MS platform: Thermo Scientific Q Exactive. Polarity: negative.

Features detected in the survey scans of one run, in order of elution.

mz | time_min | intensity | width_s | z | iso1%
472.036 | 15.09 | 7.2e5 | 36 | - | -
82.003 | 15.09 | 6.3e5 | 4 | - | -
903.504 | 15.09 | 4.1e5 | 4 | - | -
551.456 | 15.10 | 4.2e5 | 4 | - | -
962.551 | 15.10 | 2.9e5 | 7 | 2 | 187
387.784 | 15.10 | 2.6e5 | 7 | - | -
944.005 | 15.10 | 7.2e5 | 10 | - | -
800.048 | 15.10 | 5.0e5 | 4 | - | -
920.502 | 15.10 | 2.9e5 | 3 | - | -
769.022 | 15.11 | 6.6e5 | 23 | - | -
101.060 | 15.11 | 3.1e5 | 3 | - | -
633.556 | 15.11 | 2.5e5 | 2 | - | -
726.981 | 15.11 | 2.0e5 | 5 | 2 | 75
672.969 | 15.11 | 1.5e5 | 5 | - | -
687.522 | 15.11 | 1.3e5 | 3 | - | -
810.524 | 15.11 | 1.3e5 | 2 | - | -
673.994 | 15.11 | 8.0e5 | 43 | - | -
82.003 | 15.11 | 7.5e5 | 4 | - | -
851.025 | 15.11 | 6.3e5 | 8 | - | -
728.522 | 15.11 | 2.9e5 | 4 | - | -
197.048 | 15.11 | 1.5e5 | 4 | - | -
693.977 | 15.11 | 1.2e5 | 4 | - | -
533.991 | 15.12 | 6.7e5 | 2 | - | -
774.975 | 15.12 | 5.4e5 | 8 | - | -
862.504 | 15.12 | 4.9e5 | 4 | - | -
897.498 | 15.12 | 4.6e5 | 57 | - | -
805.027 | 15.12 | 1.8e5 | 4 | - | -
919.999 | 15.12 | 5.6e5 | 5 | - | -
646.017 | 15.12 | 4.1e5 | 2 | - | -
616.998 | 15.12 | 1.2e5 | 3 | - | -
196.994 | 15.13 | 1.5e5 | 8 | - | -
757.042 | 15.13 | 8.7e5 | 6 | - | -
821.503 | 15.13 | 5.7e5 | 3 | - | -
632.523 | 15.13 | 5.2e5 | 6 | - | -
604.515 | 15.13 | 5.1e5 | 6 | - | -
701.022 | 15.13 | 4.8e5 | 3 | - | -
563.012 | 15.13 | 4.0e5 | 3 | - | -
756.500 | 15.13 | 3.8e5 | 3 | - | -
985.508 | 15.14 | 3.0e5 | 2 | - | -
456.008 | 15.14 | 1.2e5 | 2 | - | -
